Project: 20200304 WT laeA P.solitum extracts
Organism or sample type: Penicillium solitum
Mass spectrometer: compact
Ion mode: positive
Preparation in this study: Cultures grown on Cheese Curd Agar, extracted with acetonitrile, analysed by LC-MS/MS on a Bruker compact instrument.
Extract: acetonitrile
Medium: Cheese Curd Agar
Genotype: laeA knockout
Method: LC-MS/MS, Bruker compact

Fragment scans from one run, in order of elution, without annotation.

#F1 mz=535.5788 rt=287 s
```
[136.075, 0.49]
[213.125, 0.72]
[261.126, 0.48]
[481.558, 0.52]
[481.905, 0.48]
[502.938, 0.46]
[503.270, 0.57]
[503.597, 0.66]
[517.759, 0.44]
[535.578, 1.00]
```

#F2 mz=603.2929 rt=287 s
```
[136.074, 0.20]
[199.067, 0.22]
[200.135, 0.54]
[211.107, 0.22]
[217.079, 0.22]
[228.130, 0.24]
[229.122, 0.16]
[245.078, 1.00]
[331.119, 0.26]
[359.117, 0.84]
```

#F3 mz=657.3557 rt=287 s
```
[211.148, 0.40]
[245.111, 0.93]
[387.237, 0.32]
[409.247, 0.40]
[489.235, 1.00]
[490.239, 0.42]
[490.295, 0.74]
[508.322, 0.81]
[518.699, 0.35]
[544.277, 0.78]
```

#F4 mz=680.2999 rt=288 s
```
[212.102, 0.31]
[230.114, 0.56]
[348.154, 0.21]
[356.216, 0.41]
[427.255, 0.19]
[431.224, 0.19]
[476.213, 0.54]
[476.247, 0.26]
[622.226, 0.28]
[680.305, 1.00]
```

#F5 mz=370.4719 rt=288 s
```
[184.106, 0.27]
[201.123, 1.00]
[202.125, 0.24]
[212.103, 0.30]
[221.104, 0.18]
[284.179, 0.17]
[290.881, 0.18]
[291.104, 0.23]
[355.064, 0.38]
[356.076, 0.19]
```

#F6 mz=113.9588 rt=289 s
```
[96.081, 1.00]
[97.091, 0.48]
[98.005, 0.53]
[99.002, 0.80]
[99.949, 0.53]
[105.021, 0.51]
[105.956, 0.65]
[107.012, 0.63]
[112.001, 0.54]
[113.962, 0.93]
```

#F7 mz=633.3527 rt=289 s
```
[148.059, 0.35]
[183.151, 0.47]
[201.129, 0.39]
[211.142, 1.00]
[212.100, 0.47]
[213.123, 0.38]
[292.128, 0.49]
[310.140, 0.51]
[339.199, 0.43]
[520.298, 0.36]
```

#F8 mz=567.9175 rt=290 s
```
[217.134, 0.35]
[340.127, 1.00]
[425.219, 0.93]
[453.211, 0.51]
[453.247, 0.37]
[453.265, 0.38]
[517.749, 0.42]
[517.801, 0.34]
[518.246, 0.45]
[553.297, 0.34]
```

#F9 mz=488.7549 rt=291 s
```
[102.051, 0.16]
[116.073, 1.00]
[120.080, 0.46]
[203.102, 0.24]
[217.131, 0.23]
[227.104, 0.72]
[244.128, 0.17]
[245.125, 0.26]
[263.138, 0.16]
[317.165, 0.28]
```

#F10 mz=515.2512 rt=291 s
```
[116.070, 0.73]
[203.097, 1.00]
[203.130, 0.62]
[213.092, 0.38]
[231.093, 0.81]
[245.078, 0.43]
[371.213, 0.70]
[399.196, 0.88]
[400.195, 0.57]
[417.210, 0.58]
```

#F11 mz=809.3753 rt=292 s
```
[212.108, 0.11]
[229.153, 1.00]
[230.164, 0.11]
[325.186, 0.19]
[325.232, 0.12]
[630.293, 0.09]
[696.333, 0.10]
[704.802, 0.08]
[704.840, 0.08]
[710.902, 0.09]
```

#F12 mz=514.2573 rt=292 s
```
[110.073, 0.26]
[116.070, 0.42]
[120.081, 0.36]
[127.089, 0.33]
[155.080, 1.00]
[156.081, 0.29]
[217.138, 0.61]
[245.126, 0.43]
[252.138, 0.33]
[371.205, 0.64]
```

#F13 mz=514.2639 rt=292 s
```
[116.070, 0.30]
[129.101, 0.20]
[155.079, 0.88]
[217.135, 1.00]
[245.122, 0.42]
[252.131, 0.38]
[274.149, 0.28]
[302.147, 0.21]
[371.217, 0.27]
[372.217, 0.23]
```

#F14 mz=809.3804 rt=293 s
```
[130.086, 0.09]
[196.108, 0.09]
[229.155, 1.00]
[230.156, 0.13]
[231.157, 0.08]
[274.091, 0.08]
[325.183, 0.19]
[382.206, 0.11]
[637.594, 0.11]
[695.329, 0.09]
```

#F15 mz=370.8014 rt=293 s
```
[102.052, 0.22]
[116.069, 0.18]
[125.072, 0.25]
[134.057, 0.18]
[167.082, 0.20]
[201.124, 1.00]
[212.105, 0.60]
[355.074, 0.44]
[360.118, 0.19]
[367.141, 0.31]
```

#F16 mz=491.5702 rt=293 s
```
[116.070, 1.00]
[120.082, 0.79]
[129.101, 0.52]
[136.075, 0.31]
[199.108, 0.56]
[217.133, 0.47]
[227.103, 0.98]
[229.115, 0.33]
[263.137, 0.30]
[344.186, 0.44]
```

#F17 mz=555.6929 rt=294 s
```
[116.069, 0.46]
[120.081, 0.29]
[184.109, 0.23]
[199.119, 0.24]
[201.123, 1.00]
[213.124, 0.30]
[279.130, 0.23]
[442.160, 0.34]
[489.686, 0.31]
[491.756, 0.24]
```

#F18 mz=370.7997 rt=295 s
```
[134.045, 0.15]
[141.100, 0.11]
[156.103, 0.11]
[166.085, 0.08]
[167.108, 0.09]
[201.122, 1.00]
[212.107, 0.20]
[212.145, 0.08]
[353.152, 0.08]
[355.070, 0.29]
```

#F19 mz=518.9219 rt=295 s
```
[183.151, 0.42]
[185.161, 0.22]
[211.144, 0.38]
[448.914, 0.23]
[481.233, 1.00]
[481.297, 0.27]
[481.577, 0.31]
[481.907, 0.44]
[486.266, 0.48]
[486.922, 0.34]
```

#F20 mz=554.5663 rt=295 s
```
[200.138, 0.65]
[201.125, 0.36]
[211.098, 0.24]
[228.133, 1.00]
[229.129, 0.38]
[441.680, 0.22]
[478.861, 0.32]
[489.176, 0.22]
[489.687, 0.21]
[546.695, 0.40]
```

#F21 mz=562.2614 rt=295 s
```
[104.052, 0.48]
[183.149, 0.51]
[201.102, 0.34]
[203.087, 0.38]
[211.144, 0.34]
[221.087, 1.00]
[229.097, 0.45]
[334.171, 0.31]
[342.182, 0.56]
[431.229, 0.37]
```

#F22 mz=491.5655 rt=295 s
```
[116.071, 1.00]
[120.079, 0.14]
[203.098, 0.24]
[227.101, 0.19]
[231.097, 0.20]
[244.131, 0.16]
[245.132, 0.18]
[349.182, 0.20]
[389.738, 0.16]
[489.265, 0.23]
```

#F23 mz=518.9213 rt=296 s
```
[183.148, 0.31]
[211.145, 0.50]
[310.213, 0.28]
[448.902, 0.30]
[481.229, 0.68]
[481.564, 0.84]
[481.906, 0.28]
[486.266, 0.54]
[486.936, 0.27]
[518.926, 1.00]
```

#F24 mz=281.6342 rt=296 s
```
[97.100, 0.32]
[104.053, 0.39]
[121.097, 0.23]
[130.064, 0.69]
[132.044, 0.41]
[135.113, 0.27]
[158.063, 0.24]
[175.086, 1.00]
[176.087, 0.31]
[183.152, 0.37]
```

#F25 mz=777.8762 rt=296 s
```
[156.077, 0.22]
[183.152, 0.27]
[211.144, 0.29]
[324.229, 0.31]
[395.317, 0.19]
[423.329, 0.18]
[426.258, 0.19]
[554.309, 0.24]
[567.219, 0.18]
[777.881, 1.00]
```

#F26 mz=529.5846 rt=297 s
```
[134.042, 0.14]
[201.122, 0.35]
[212.111, 0.17]
[215.137, 0.47]
[243.136, 1.00]
[245.076, 0.18]
[356.221, 0.26]
[422.232, 0.14]
[517.746, 0.41]
[518.266, 0.14]
```

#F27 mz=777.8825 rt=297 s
```
[211.145, 0.30]
[324.224, 0.27]
[324.251, 0.16]
[423.301, 0.19]
[424.302, 0.19]
[566.735, 0.17]
[587.787, 0.17]
[603.817, 0.21]
[728.885, 0.17]
[777.873, 1.00]
```

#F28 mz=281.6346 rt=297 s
```
[95.084, 0.19]
[104.054, 0.65]
[110.073, 0.30]
[130.066, 1.00]
[132.050, 0.65]
[148.087, 0.23]
[158.057, 0.41]
[164.914, 0.22]
[175.089, 0.28]
[203.089, 0.22]
```

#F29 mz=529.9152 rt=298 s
```
[134.043, 0.19]
[185.167, 0.20]
[201.122, 0.15]
[215.139, 0.58]
[243.135, 1.00]
[356.214, 0.39]
[496.940, 0.13]
[517.745, 0.38]
[518.251, 0.28]
[529.920, 0.12]
```

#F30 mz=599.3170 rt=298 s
```
[171.112, 0.27]
[199.107, 0.45]
[247.127, 0.69]
[272.131, 0.42]
[377.216, 0.70]
[442.234, 0.33]
[445.227, 1.00]
[446.236, 0.24]
[467.257, 0.32]
[476.267, 0.25]
```

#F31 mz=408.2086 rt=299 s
```
[110.073, 0.27]
[113.078, 0.20]
[120.079, 1.00]
[129.101, 0.20]
[136.075, 0.26]
[183.149, 0.28]
[197.124, 0.39]
[215.136, 0.88]
[223.163, 0.18]
[249.063, 0.17]
```

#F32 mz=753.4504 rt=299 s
```
[129.103, 0.27]
[215.139, 0.54]
[226.119, 0.24]
[408.219, 0.21]
[426.231, 0.52]
[427.235, 0.23]
[440.246, 0.22]
[511.326, 0.23]
[539.321, 1.00]
[540.328, 0.21]
```

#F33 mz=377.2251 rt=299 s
```
[110.070, 0.15]
[115.958, 0.12]
[129.102, 1.00]
[130.106, 0.16]
[167.083, 0.11]
[198.124, 0.14]
[215.141, 0.14]
[229.162, 0.10]
[293.183, 0.10]
[327.164, 0.09]
```

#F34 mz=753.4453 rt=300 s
```
[129.105, 0.34]
[215.139, 0.59]
[328.226, 0.50]
[398.237, 0.25]
[408.235, 0.43]
[426.235, 0.67]
[440.248, 0.59]
[511.323, 0.44]
[539.327, 1.00]
[540.325, 0.40]
```

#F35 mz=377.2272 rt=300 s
```
[120.085, 0.17]
[129.104, 0.86]
[183.156, 0.20]
[212.101, 0.17]
[215.139, 1.00]
[216.141, 0.23]
[229.163, 0.26]
[301.122, 0.20]
[327.172, 0.49]
[330.827, 0.18]
```

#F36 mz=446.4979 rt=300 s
```
[106.049, 0.47]
[120.083, 0.23]
[136.074, 1.00]
[169.131, 0.17]
[233.121, 0.14]
[326.164, 0.16]
[341.016, 0.16]
[347.807, 0.13]
[359.029, 0.24]
[441.190, 0.14]
```

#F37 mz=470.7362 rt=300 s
```
[110.067, 0.25]
[136.078, 1.00]
[165.054, 0.24]
[184.149, 0.37]
[187.106, 0.35]
[235.133, 0.26]
[251.156, 0.24]
[269.162, 0.26]
[302.076, 0.24]
[343.170, 0.28]
```

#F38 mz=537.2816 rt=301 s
```
[116.071, 1.00]
[120.080, 0.24]
[211.140, 0.19]
[213.121, 0.27]
[217.129, 0.39]
[218.140, 0.18]
[227.103, 0.53]
[245.123, 0.32]
[401.239, 0.16]
[415.225, 0.24]
```

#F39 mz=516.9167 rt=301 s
```
[129.105, 0.82]
[183.151, 0.39]
[240.134, 0.45]
[397.748, 0.49]
[398.245, 0.56]
[437.198, 0.49]
[481.238, 0.37]
[484.246, 0.98]
[485.279, 1.00]
[486.278, 0.39]
```

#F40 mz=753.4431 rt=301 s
```
[129.100, 0.35]
[215.136, 0.48]
[215.153, 0.39]
[229.155, 0.62]
[327.165, 0.35]
[426.234, 1.00]
[440.255, 0.52]
[511.326, 0.37]
[539.316, 0.88]
[540.320, 0.41]
```

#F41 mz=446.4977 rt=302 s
```
[102.053, 0.08]
[106.049, 0.19]
[120.081, 0.12]
[136.074, 1.00]
[137.074, 0.13]
[147.040, 0.10]
[197.123, 0.08]
[217.082, 0.22]
[326.164, 0.09]
[440.829, 0.10]
```

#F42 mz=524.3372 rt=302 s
```
[116.068, 0.42]
[169.131, 1.00]
[170.135, 0.13]
[185.165, 0.33]
[197.127, 0.89]
[198.131, 0.13]
[211.151, 0.14]
[213.160, 0.36]
[310.210, 0.24]
[312.193, 0.18]
```

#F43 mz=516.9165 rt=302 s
```
[102.055, 0.55]
[217.073, 0.26]
[240.132, 0.39]
[397.743, 0.96]
[426.729, 0.26]
[437.203, 1.00]
[484.261, 0.65]
[485.286, 0.54]
[486.268, 0.34]
[486.931, 0.42]
```

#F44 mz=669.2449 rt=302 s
```
[136.074, 0.29]
[212.109, 0.44]
[229.155, 0.69]
[355.086, 0.20]
[440.247, 1.00]
[441.258, 0.27]
[585.709, 0.22]
[601.718, 0.22]
[647.245, 0.30]
[669.242, 0.74]
```

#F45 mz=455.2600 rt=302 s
```
[116.074, 0.43]
[183.154, 0.22]
[185.163, 1.00]
[261.117, 0.41]
[345.739, 0.25]
[349.184, 0.86]
[349.695, 0.26]
[409.267, 0.21]
[437.244, 0.30]
[437.272, 0.25]
```

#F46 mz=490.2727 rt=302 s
```
[116.072, 0.27]
[120.081, 0.11]
[129.106, 0.11]
[136.077, 0.12]
[197.127, 0.07]
[227.100, 0.14]
[245.114, 1.00]
[246.118, 0.11]
[416.152, 0.08]
[427.263, 0.08]
```

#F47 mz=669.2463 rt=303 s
```
[212.101, 0.28]
[216.096, 0.34]
[229.152, 0.39]
[321.146, 0.24]
[440.251, 1.00]
[602.723, 0.23]
[616.729, 0.33]
[660.247, 0.43]
[660.769, 0.34]
[661.238, 0.33]
```

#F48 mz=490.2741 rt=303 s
```
[116.067, 0.20]
[120.084, 0.10]
[148.059, 0.09]
[169.101, 0.10]
[197.127, 0.10]
[226.165, 0.10]
[229.154, 0.10]
[245.115, 1.00]
[246.111, 0.15]
[389.196, 0.13]
```

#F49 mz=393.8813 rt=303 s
```
[115.956, 0.09]
[120.080, 1.00]
[121.084, 0.12]
[201.119, 0.10]
[228.104, 0.09]
[240.149, 0.09]
[300.778, 0.09]
[311.166, 0.11]
[344.867, 0.22]
[345.196, 0.14]
```

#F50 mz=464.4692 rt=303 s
```
[136.075, 1.00]
[147.039, 0.11]
[147.061, 0.13]
[148.062, 0.11]
[225.071, 0.16]
[377.938, 0.11]
[404.252, 0.14]
[429.080, 0.19]
[444.800, 0.16]
[449.794, 0.16]
```

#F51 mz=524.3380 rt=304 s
```
[110.071, 0.50]
[116.070, 0.32]
[129.101, 0.25]
[169.133, 1.00]
[185.161, 0.17]
[197.132, 0.71]
[198.130, 0.23]
[213.160, 0.27]
[310.219, 0.27]
[312.193, 0.16]
```

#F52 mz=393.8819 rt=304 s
```
[113.058, 0.09]
[120.079, 1.00]
[121.084, 0.12]
[129.097, 0.10]
[149.022, 0.11]
[199.115, 0.13]
[227.101, 0.16]
[326.173, 0.11]
[329.178, 0.17]
[344.855, 0.24]
```

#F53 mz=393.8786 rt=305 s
```
[120.081, 1.00]
[121.084, 0.20]
[129.102, 0.20]
[199.110, 0.33]
[217.131, 0.12]
[227.101, 0.16]
[255.056, 0.11]
[326.187, 0.12]
[329.168, 0.11]
[344.859, 0.29]
```

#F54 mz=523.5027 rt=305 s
```
[116.071, 0.18]
[197.128, 0.40]
[284.180, 0.18]
[312.188, 1.00]
[313.195, 0.25]
[409.282, 0.23]
[439.722, 0.26]
[479.198, 0.22]
[521.269, 0.42]
[521.761, 0.25]
```

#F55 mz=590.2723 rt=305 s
```
[110.069, 0.16]
[129.103, 0.23]
[169.126, 0.17]
[199.104, 0.16]
[350.201, 0.63]
[378.132, 0.27]
[463.208, 0.20]
[477.193, 0.84]
[477.272, 0.18]
[590.275, 1.00]
```

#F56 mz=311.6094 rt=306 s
```
[169.137, 0.64]
[195.018, 0.73]
[239.012, 0.29]
[241.064, 0.63]
[267.006, 0.59]
[281.018, 0.30]
[283.024, 0.29]
[285.015, 1.00]
[286.008, 0.23]
[295.001, 0.31]
```

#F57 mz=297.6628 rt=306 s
```
[109.099, 0.11]
[110.072, 1.00]
[111.075, 0.18]
[116.073, 0.46]
[139.070, 0.11]
[166.059, 0.27]
[223.155, 0.48]
[251.153, 0.51]
[252.155, 0.18]
[283.039, 0.15]
```

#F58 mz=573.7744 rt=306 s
```
[102.054, 0.82]
[132.102, 0.84]
[243.127, 1.00]
[330.194, 0.36]
[356.130, 0.64]
[371.200, 0.31]
[379.182, 0.40]
[387.683, 0.42]
[469.208, 0.39]
[526.224, 0.32]
```

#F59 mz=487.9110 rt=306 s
```
[102.056, 0.18]
[116.070, 1.00]
[120.090, 0.07]
[213.164, 0.09]
[227.105, 0.19]
[240.127, 0.10]
[244.131, 0.07]
[389.188, 0.10]
[415.231, 0.09]
[473.061, 0.07]
```

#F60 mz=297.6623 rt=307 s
```
[110.071, 1.00]
[116.070, 0.56]
[166.061, 0.24]
[201.122, 0.13]
[223.156, 0.26]
[224.156, 0.07]
[234.123, 0.16]
[251.148, 0.77]
[252.152, 0.11]
[257.260, 0.08]
```
